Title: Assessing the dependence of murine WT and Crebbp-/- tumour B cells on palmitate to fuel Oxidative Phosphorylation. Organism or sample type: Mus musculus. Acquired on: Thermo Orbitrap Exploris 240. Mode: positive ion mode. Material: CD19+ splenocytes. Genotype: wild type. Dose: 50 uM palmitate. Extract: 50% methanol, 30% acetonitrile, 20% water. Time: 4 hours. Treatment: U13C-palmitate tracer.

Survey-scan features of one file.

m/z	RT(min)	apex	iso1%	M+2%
339.621	14.67	1.3e5	28	-
212.104	14.67	1.2e5	-	-
222.920	14.67	7.2e4	-	-
356.007	14.67	5.4e4	-	-
503.729	14.67	4.7e4	-	-
236.081	14.67	4.5e4	-	-
212.090	14.69	3.9e5	-	-
600.284	14.69	3.9e5	-	-
376.018	14.70	7.7e4	-	-
242.907	14.70	5.1e4	-	-
128.954	14.72	5.0e5	-	-
291.127	14.72	4.8e4	-	-
194.085	14.73	8.4e5	-	-
474.234	14.73	6.9e4	-	-
212.054	14.75	4.9e4	-	-
263.146	14.77	2.9e5	-	-
236.073	14.77	2.4e5	-	-
467.147	14.78	5.3e4	-	-
256.059	14.80	1.6e5	-	-
362.898	14.80	5.7e4	-	-
166.975	14.81	1.4e5	-	-
140.972	14.81	7.5e4	-	-
380.022	14.81	5.0e4	-	-
218.949	14.83	9.6e4	-	-
216.066	14.83	7.4e4	-	-
296.926	14.85	9.2e4	-	-
120.972	14.85	8.7e4	-	-
710.507	14.85	5.3e4	-	-
244.903	14.85	5.0e4	-	-
162.929	14.86	1.1e5	-	-
621.444	14.86	8.3e4	-	-
164.930	14.88	3.3e5	-	-
296.052	14.88	2.6e5	-	-
94.065	14.88	5.5e4	-	-
260.880	14.88	4.5e4	-	-
340.041	14.90	5.6e4	-	-
202.922	14.91	1.7e5	-	-
544.246	14.91	6.1e4	-	-
168.946	14.93	8.7e5	-	-
186.912	14.93	2.8e5	-	-
226.904	14.93	2.7e5	-	-
186.944	14.93	2.2e5	-	-
362.023	14.93	1.8e5	-	-
226.937	14.93	1.6e5	-	-
180.964	14.93	1.4e5	-	-
268.893	14.93	1.4e5	-	-
215.094	14.93	1.3e5	-	-
402.016	14.93	1.2e5	-	-
290.884	14.93	6.2e4	-	-
252.025	14.93	5.7e4	-	-
424.024	14.93	5.6e4	-	-
484.896	14.94	1.4e5	-	-
358.880	14.94	1.2e5	-	-
464.845	14.94	9.7e4	-	-
308.886	14.94	9.2e4	-	-
250.892	14.94	6.8e4	-	-
206.943	14.94	6.6e4	-	-
374.858	14.94	6.2e4	-	-
690.807	14.94	4.9e4	-	-
467.988	14.94	4.8e4	-	-
266.897	14.96	1.9e5	-	-
292.908	14.96	1.7e5	-	-
530.816	14.96	9.9e4	32	-
312.908	14.96	9.8e4	-	-
378.880	14.96	9.1e4	-	-
286.928	14.96	7.7e4	-	-
460.841	14.96	7.3e4	-	-
332.869	14.96	7.0e4	-	-
570.809	14.96	5.8e4	-	-
480.822	14.96	4.7e4	-	-
398.873	14.98	9.4e4	-	-
444.851	14.98	6.5e4	-	-
438.859	14.98	5.3e4	-	-
414.850	14.98	4.6e4	-	-
636.779	14.99	5.3e4	-	-
484.844	14.99	4.8e4	-	-
100.077	15.01	1.6e5	-	-
100.078	15.02	5.3e4	-	-
118.086	15.04	6.7e5	-	-
102.055	15.05	3.9e5	-	-
316.188	15.05	5.5e4	-	-
583.277	15.08	7.3e4	-	-
168.940	15.13	1.4e5	-	-
203.085	15.13	9.7e4	-	-
79.648	15.13	5.3e4	-	-
234.909	15.14	2.5e5	-	-
812.806	15.14	6.2e4	-	-
771.785	15.16	9.3e4	-	-
885.296	15.16	8.8e4	-	-
865.287	15.16	7.5e4	66	-
687.802	15.16	6.0e4	-	-
172.153	15.16	4.7e4	-	-
643.839	15.17	3.4e5	-	-
122.058	15.17	1.1e5	-	-
739.314	15.17	7.1e4	-	-
175.133	15.17	7.0e4	-	-
250.178	15.17	6.9e4	-	-
667.793	15.17	6.7e4	-	-
286.928	15.17	6.7e4	-	-
234.081	15.17	5.3e4	-	-
